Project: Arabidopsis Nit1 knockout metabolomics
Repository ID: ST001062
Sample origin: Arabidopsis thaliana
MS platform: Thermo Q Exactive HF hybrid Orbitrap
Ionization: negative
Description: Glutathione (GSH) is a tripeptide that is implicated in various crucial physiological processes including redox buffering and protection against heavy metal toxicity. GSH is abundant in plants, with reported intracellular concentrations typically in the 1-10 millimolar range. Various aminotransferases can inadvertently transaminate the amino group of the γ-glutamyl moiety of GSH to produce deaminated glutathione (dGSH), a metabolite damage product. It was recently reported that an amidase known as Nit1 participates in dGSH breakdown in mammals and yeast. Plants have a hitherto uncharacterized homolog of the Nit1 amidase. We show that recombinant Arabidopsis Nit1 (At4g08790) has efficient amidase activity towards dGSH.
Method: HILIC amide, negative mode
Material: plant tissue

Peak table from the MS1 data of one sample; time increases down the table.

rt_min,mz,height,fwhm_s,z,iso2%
1.27,248.960,3.7e6,2,-,-
1.27,185.035,2.3e6,2,-,-
1.27,264.934,1.8e6,2,-,-
1.27,241.995,1.1e6,2,-,-
1.27,111.531,7.8e5,2,-,-
1.27,114.466,7.7e5,2,-,-
1.27,154.973,4.6e5,2,-,-
1.27,115.039,4.6e5,3,-,-
1.28,508.996,1.1e6,2,-,-
1.28,289.021,3.1e5,2,-,-
1.28,819.530,2.7e5,2,-,-
1.28,129.018,4.4e6,2,1,-
1.28,381.083,3.7e6,2,1,-
1.28,139.039,2.6e6,1,-,-
1.28,99.008,1.4e6,2,-,-
1.28,71.750,4.5e5,2,-,-
1.28,169.050,4.4e5,2,-,-
1.29,208.985,2.0e6,2,-,-
1.29,791.497,1.7e6,2,1,18
1.29,173.008,1.7e6,2,-,-
1.29,300.922,1.1e6,2,-,-
1.29,236.005,9.5e5,2,-,-
1.29,111.008,7.3e5,2,-,-
1.29,151.039,7.2e5,2,-,-
1.29,85.028,7.2e5,2,-,-
1.29,210.983,6.9e5,2,-,-
1.29,127.039,4.2e5,4,-,-
1.29,71.012,3.9e5,2,-,-
1.29,221.045,3.7e5,2,-,-
1.30,122.035,1.1e6,2,-,-
1.30,229.035,4.8e5,2,-,-
1.30,283.138,2.6e5,2,-,-
1.31,61.987,2.9e6,3,-,-
1.31,282.066,1.1e6,2,-,-
1.31,180.015,8.0e5,2,-,-
1.31,185.008,6.5e5,4,1,-
1.31,294.009,6.1e5,2,-,-
1.31,236.096,5.7e5,1,-,-
1.31,179.038,5.6e5,1,-,-
1.31,196.976,3.8e5,2,-,-
1.31,277.075,3.0e5,2,-,-
1.31,171.065,2.6e5,1,-,-
1.31,154.998,2.5e5,2,-,-
1.31,157.050,1.2e6,2,-,-
1.31,197.807,1.2e6,5,-,-
1.31,195.810,1.0e6,5,-,-
1.31,224.953,8.5e5,2,-,-
1.31,199.805,5.9e5,5,-,-
1.31,371.969,5.7e5,3,1,15
1.31,209.989,3.6e5,2,-,-
1.31,224.803,3.5e5,6,-,-
1.31,323.169,2.7e5,3,-,-
1.31,113.060,2.7e5,2,-,-
1.32,128.982,1.1e6,3,1,-
1.32,201.113,7.8e5,2,-,-
1.32,228.160,6.6e5,2,-,-
1.32,93.033,6.0e5,2,-,-
1.32,279.993,5.6e5,1,-,-
1.32,165.999,5.3e5,2,-,-
1.32,242.976,4.4e5,3,-,-
1.32,131.070,3.8e5,3,-,-
1.32,305.216,2.7e5,4,1,-
1.32,225.113,2.6e5,3,-,-
1.32,152.034,2.4e5,2,-,-
1.33,126.952,2.1e6,1,-,-
1.33,321.062,3.9e5,2,-,-
1.33,248.960,3.7e5,3,-,-
1.34,417.060,4.1e6,2,1,29
1.34,444.079,1.6e6,2,1,-
1.34,508.995,1.2e6,2,1,-
1.34,193.014,4.7e5,2,-,-
1.34,281.067,4.1e5,2,-,-
1.34,462.006,8.1e5,2,-,-
1.34,216.066,4.0e5,3,-,-
1.34,289.022,3.8e5,3,-,-
1.34,320.078,2.6e5,1,-,-
1.34,346.039,2.6e5,2,-,-
1.35,315.030,3.3e6,2,-,-
1.35,138.055,2.7e6,2,-,-
1.35,397.089,2.7e6,1,1,-
1.35,372.067,1.7e6,1,-,-
1.35,190.054,1.7e6,1,-,-
1.35,277.184,1.6e6,2,1,-
1.35,291.200,7.2e5,3,1,-
1.35,155.034,6.0e5,2,-,-
1.35,182.045,5.9e5,2,-,-
1.36,285.019,3.0e6,1,-,-
1.36,126.904,2.0e6,4,-,-
1.36,178.017,2.0e6,2,-,-
1.36,279.091,1.1e6,2,-,-
1.36,177.040,9.7e5,2,-,-
1.36,265.999,7.4e5,2,-,-
1.36,159.065,6.5e5,2,-,-
1.36,112.998,5.4e5,3,-,-
1.36,231.012,5.0e5,1,-,-
1.36,225.019,4.7e5,2,-,-
1.36,111.007,3.2e5,1,-,-
1.36,319.121,3.0e5,3,-,-
1.36,139.006,2.8e5,2,-,-
1.37,117.018,4.3e6,2,-,-
1.37,185.027,2.6e6,1,-,-
1.37,72.992,2.1e6,1,-,-
1.37,126.904,1.6e6,1,-,-
1.37,283.982,1.5e6,1,-,-
1.37,82.953,1.3e6,2,-,-
1.37,433.057,1.3e6,2,-,-
1.37,240.019,1.2e6,2,-,-
1.37,313.057,1.1e6,2,-,-
1.37,327.933,1.0e6,2,-,-
1.37,281.107,9.0e5,2,-,-
1.37,419.042,5.7e5,2,-,-
1.37,154.998,5.7e5,2,-,-
1.37,250.058,5.1e5,2,-,-
1.37,84.950,5.0e5,2,-,-
1.37,84.008,4.9e5,3,-,-
1.37,285.979,4.5e5,1,-,-
1.37,128.009,3.8e5,2,-,-
1.37,156.029,3.3e5,2,-,-
1.37,387.057,2.5e5,1,-,-
1.37,340.059,4.2e6,2,1,30
1.37,389.125,3.2e6,2,1,-
1.37,288.999,2.7e6,2,1,15
1.37,99.008,2.6e6,2,-,-
1.37,339.997,2.4e6,2,1,12
1.37,187.024,2.0e6,2,-,-
1.37,263.090,1.8e6,2,-,-
1.37,129.018,1.8e6,2,-,-
1.37,116.049,1.5e6,2,-,-
1.37,145.013,1.3e6,3,-,-
1.37,142.998,1.1e6,2,-,-
1.37,210.008,9.2e5,2,-,-
1.37,112.987,9.0e5,1,-,-
1.37,253.047,8.7e5,2,-,-
1.37,157.013,7.5e5,2,-,-
1.37,153.066,4.9e5,3,-,-
1.37,71.013,4.7e5,2,-,-
1.37,261.980,4.6e5,2,-,-
1.37,85.028,4.1e5,2,-,-
1.37,191.019,3.2e5,11,-,-
1.37,127.003,3.1e5,13,-,-
1.37,316.042,2.6e5,2,-,-
1.37,87.007,2.6e5,2,-,-
1.38,429.104,1.9e6,1,-,-
1.38,419.076,1.8e6,2,1,-
1.38,446.094,1.3e6,2,-,-
1.38,418.076,1.3e6,2,-,-
1.38,419.135,1.3e6,2,1,-
1.38,383.099,1.1e6,1,-,-
1.38,251.041,7.6e5,2,-,-
1.38,172.097,7.4e5,2,-,-
1.38,281.140,4.6e5,1,-,-
1.38,249.074,3.9e5,3,-,-
1.38,242.031,3.2e5,1,-,-
1.38,373.021,3.1e5,2,-,-
1.38,292.023,2.5e5,2,-,-
1.38,150.019,2.5e5,3,-,-
1.39,128.982,2.3e6,3,1,-
1.39,325.981,2.1e6,2,1,13
1.39,207.051,1.3e6,2,1,-
1.39,144.029,1.1e6,4,1,-
1.39,132.867,7.6e5,2,-,-
1.39,116.927,6.6e5,4,-,-
1.39,190.928,4.8e5,7,-,-
1.39,247.965,4.3e5,2,-,-
1.39,161.045,4.3e5,4,-,-
1.39,143.034,3.4e5,3,-,-
1.39,621.439,2.7e5,1,-,-
1.39,63.961,2.7e5,3,-,-
1.39,319.042,2.5e5,2,-,-
1.39,274.984,3.8e6,2,1,12
1.39,245.030,2.6e6,2,1,-
1.39,91.002,1.8e6,40,1,-
1.39,68.994,1.7e6,5,-,-
1.39,162.838,1.3e6,3,-,-
1.39,308.026,1.2e6,2,-,-
1.39,160.841,1.1e6,3,-,-
1.39,320.062,9.2e5,6,-,-
1.39,195.810,7.7e5,2,-,-
1.39,187.860,7.4e5,3,-,-
1.39,371.060,7.4e5,6,-,-
1.39,257.067,7.3e5,2,1,-
1.39,204.051,6.9e5,3,1,-
1.39,359.024,6.3e5,2,1,-
1.39,146.965,4.1e5,2,-,-
1.39,189.857,4.1e5,3,-,-
1.39,164.835,3.5e5,3,-,-
1.39,214.880,3.2e5,2,-,-
1.39,210.980,3.1e5,2,-,-
1.39,284.008,2.7e5,1,-,-
1.39,192.052,2.5e5,2,-,-
1.40,308.063,8.5e5,2,-,-
1.40,281.044,7.8e5,2,-,-
1.40,359.060,5.0e5,2,-,-
1.40,146.938,4.4e5,7,-,-
1.40,190.062,2.7e5,2,-,-
1.41,132.867,7.4e5,13,-,-
1.41,654.169,4.2e5,4,1,9
1.43,231.932,7.0e5,38,-,-
1.43,197.045,2.7e5,4,-,-
1.43,101.023,1.9e6,3,1,-
1.43,111.008,1.1e6,3,1,-
1.43,73.028,8.2e5,2,-,-
1.43,281.007,6.0e5,3,1,32
1.43,418.100,4.4e5,4,1,-
1.43,391.081,4.2e5,5,1,31
1.43,295.082,3.8e5,4,1,-
1.43,65.686,3.0e5,5,-,-
1.43,226.996,2.9e5,5,-,-
1.43,87.007,2.8e5,4,-,-
1.44,98.024,1.4e6,2,1,-
1.44,293.044,1.0e6,5,-,-
1.44,415.049,9.1e5,5,-,-
1.44,165.022,5.6e5,3,1,-
1.44,401.109,3.3e5,4,1,-
1.45,117.055,4.5e5,2,-,-
1.45,295.040,3.2e5,6,-,-
1.45,153.066,2.5e5,4,-,-
1.46,231.014,7.3e5,3,1,-
1.46,203.019,3.8e5,3,-,-
1.47,352.053,1.6e6,5,1,9
1.47,388.030,1.1e6,5,1,37
1.47,113.023,3.0e5,2,-,-
1.47,116.927,8.5e5,15,-,-
1.47,115.920,7.5e5,8,-,-
1.47,330.008,3.1e5,3,-,-
1.48,100.932,3.3e6,13,-,-
1.48,99.008,1.4e6,4,1,-
1.48,251.992,1.1e6,3,1,31
1.48,112.987,1.1e6,4,1,-
1.48,144.922,1.0e6,7,-,-
1.48,277.123,9.9e5,3,1,4
1.48,216.015,9.0e5,3,1,-
1.48,279.011,5.4e5,4,1,-
1.48,101.933,3.7e5,12,-,-
1.48,347.026,3.0e5,3,1,-
1.48,99.925,2.4e5,10,-,-
1.49,239.031,2.7e6,3,1,-
1.49,313.100,6.9e5,3,1,32
1.49,236.005,4.7e5,7,1,-
1.49,340.119,3.8e5,4,1,-
1.49,134.894,3.1e5,7,-,-
1.50,329.052,9.7e5,2,1,-
1.50,302.027,6.1e5,4,1,-
1.50,138.055,3.0e5,4,1,-
1.50,111.044,3.5e6,3,1,-
1.50,117.055,3.2e6,3,1,-
1.50,255.822,3.0e5,11,-,-
1.51,157.050,6.6e5,7,-,-
1.51,126.952,5.4e5,4,-,-
1.51,257.819,3.1e5,11,-,-
1.53,61.987,3.2e6,4,-,-
1.53,82.953,7.3e5,5,-,-
1.53,165.018,3.5e5,7,1,-
1.54,137.023,1.4e6,5,1,-
1.54,173.081,8.7e5,5,1,-
1.54,101.023,7.4e5,6,-,-
1.54,197.807,7.3e5,10,-,-
1.54,208.985,6.3e5,13,-,-
1.54,195.810,6.1e5,10,-,-
1.54,214.013,3.9e5,2,-,-
1.54,199.805,3.7e5,10,-,-
1.54,97.065,3.2e5,3,-,-
1.54,114.037,3.2e5,3,-,-
1.54,84.950,2.8e5,4,-,-
1.54,159.065,2.4e5,3,-,-
1.54,112.985,1.6e6,2,-,-
1.55,143.034,4.7e5,4,1,-
1.56,144.044,8.9e5,3,-,-
1.56,114.019,2.7e5,3,-,-
1.57,145.050,1.1e6,2,1,-
1.57,82.953,7.5e5,3,-,-
1.57,99.044,6.4e5,2,1,-
1.57,127.003,3.2e5,4,-,-
1.58,173.020,1.3e6,3,1,-
1.58,139.050,9.4e5,2,1,-
1.58,210.008,6.2e5,3,1,11
1.58,115.920,5.0e5,6,-,-
1.58,338.038,3.7e5,3,1,8
1.58,84.950,2.7e5,2,-,-
1.58,331.010,2.7e5,3,-,-
1.59,128.958,2.5e5,15,-,-
1.59,161.045,1.0e6,3,1,-
1.59,197.022,3.1e5,3,-,-
1.60,186.113,1.3e6,6,1,-
1.61,164.020,2.0e6,2,-,-
1.61,205.035,1.6e6,14,1,2
1.61,72.992,1.1e6,4,-,-
1.61,100.003,7.7e5,3,-,-
1.62,83.024,1.3e6,6,1,-
1.63,226.003,2.3e6,4,1,13
1.63,743.488,6.2e5,16,1,-
1.63,127.003,3.5e5,6,-,-
1.63,289.000,2.9e5,4,-,-
1.63,111.008,2.6e5,2,1,-
1.64,184.061,2.8e6,3,1,-
1.64,129.018,2.4e6,7,-,-
1.64,82.953,1.7e6,5,-,-
1.64,235.997,8.1e5,9,1,30
1.64,84.950,6.4e5,5,-,-
1.64,133.013,4.7e5,2,-,-
1.64,283.982,3.0e5,3,-,-
1.64,316.031,2.4e5,5,1,-
1.64,61.987,3.3e6,7,-,-
1.64,128.034,2.3e6,16,-,-
1.64,71.013,1.1e6,15,1,-
1.64,741.473,9.7e5,9,1,-
1.64,101.023,5.4e5,21,-,-
1.64,89.023,3.9e5,26,-,-
1.64,745.504,2.6e5,19,-,-
1.64,85.028,2.5e5,23,-,-
1.64,285.019,2.5e5,4,-,-
1.65,134.864,3.3e6,1,-,-
1.66,137.035,1.2e6,1,-,-
1.67,180.923,1.4e6,3,-,-
1.67,182.921,8.8e5,3,-,-
1.67,155.873,4.6e5,4,-,-
1.67,73.028,4.3e5,2,-,-
1.67,136.862,2.9e6,3,-,-
1.67,232.764,1.6e6,2,-,-
1.67,159.065,1.4e6,3,1,-
1.67,98.906,1.3e6,3,-,-
1.67,234.761,1.1e6,2,-,-
1.67,230.766,9.8e5,2,-,-
1.67,108.934,6.1e5,3,-,-
1.67,223.798,4.9e5,3,-,-
1.67,196.025,4.7e5,3,1,-
1.67,236.759,4.2e5,2,-,-
1.67,100.904,3.9e5,3,-,-
1.67,221.800,3.9e5,2,-,-
1.67,138.859,3.9e5,3,-,-
1.67,110.933,3.5e5,3,-,-
1.67,180.934,3.3e5,2,-,-
1.67,187.839,3.1e5,2,-,-
1.67,159.886,3.0e5,3,-,-
1.67,212.902,2.7e5,3,-,-
1.67,64.944,2.6e5,3,-,-
1.67,189.837,2.5e5,2,1,40
1.67,89.940,2.5e5,3,-,-
1.67,225.796,2.4e5,3,-,-
1.68,82.953,7.0e5,4,-,-
1.68,169.833,5.1e5,4,-,-
1.68,167.836,4.5e5,4,-,-
1.68,83.035,3.1e5,3,-,-
1.68,123.901,3.0e5,4,-,-
1.68,157.871,2.8e5,4,-,-
1.68,171.831,2.8e5,4,-,-
1.69,61.987,3.4e6,3,-,-
1.70,137.035,3.3e6,5,1,-
1.70,175.024,2.4e6,7,1,1
1.70,93.045,4.1e5,5,1,-
1.70,403.047,3.7e5,17,1,-
1.70,294.047,3.0e5,4,-,-
1.71,61.987,3.2e6,2,-,-
1.71,211.988,1.4e6,4,1,13
1.71,267.028,8.0e5,5,1,34
1.71,172.097,2.6e5,7,-,-
1.73,144.922,6.2e5,2,-,-
1.73,101.933,2.5e5,13,-,-
1.74,100.932,2.1e6,17,-,-
1.74,207.051,1.5e6,4,1,-
1.74,152.034,5.1e5,9,1,-
1.74,197.022,3.5e5,12,1,33
1.74,179.055,2.8e5,8,1,-
1.75,116.927,5.6e5,6,-,-
1.75,187.061,2.6e5,4,-,-
1.76,61.987,3.9e6,5,-,-
1.76,144.922,5.6e5,2,-,-
1.77,103.039,1.3e6,3,1,-
1.78,320.078,7.4e5,5,1,-
1.78,195.810,7.3e5,16,-,-
1.78,171.011,4.8e5,7,-,-
1.78,260.057,3.7e5,5,1,-
1.79,389.125,5.6e5,5,1,-
1.79,199.805,4.1e5,16,-,-
1.80,323.135,8.0e5,4,1,-
1.80,208.985,6.6e5,14,-,-
1.80,144.922,6.4e5,12,-,-
1.80,159.029,5.2e5,7,-,-
1.80,115.920,5.1e5,23,-,-
1.80,313.107,3.0e5,4,1,35
1.81,121.028,4.7e5,3,-,-
1.81,171.066,3.8e5,4,1,-
1.82,127.003,4.3e5,7,1,-
1.82,110.957,3.5e5,2,-,-
1.83,142.998,9.8e5,7,1,-
1.84,237.062,2.5e6,11,1,3
1.84,227.033,1.7e6,11,1,32
1.84,191.056,1.2e6,8,1,-
1.84,99.008,8.5e5,13,1,-
1.84,257.819,3.5e5,14,-,-
1.84,61.987,4.3e6,4,-,-
1.84,159.029,1.3e6,8,-,-
1.84,111.008,5.4e5,10,-,-
1.84,110.957,5.2e5,6,-,-
1.84,127.003,4.5e5,5,1,-
1.84,141.018,3.3e5,9,1,-
1.84,128.958,3.2e5,22,-,-
1.84,241.072,2.6e5,5,-,-
1.85,223.036,2.5e6,6,1,-
1.87,162.838,5.1e5,14,-,-
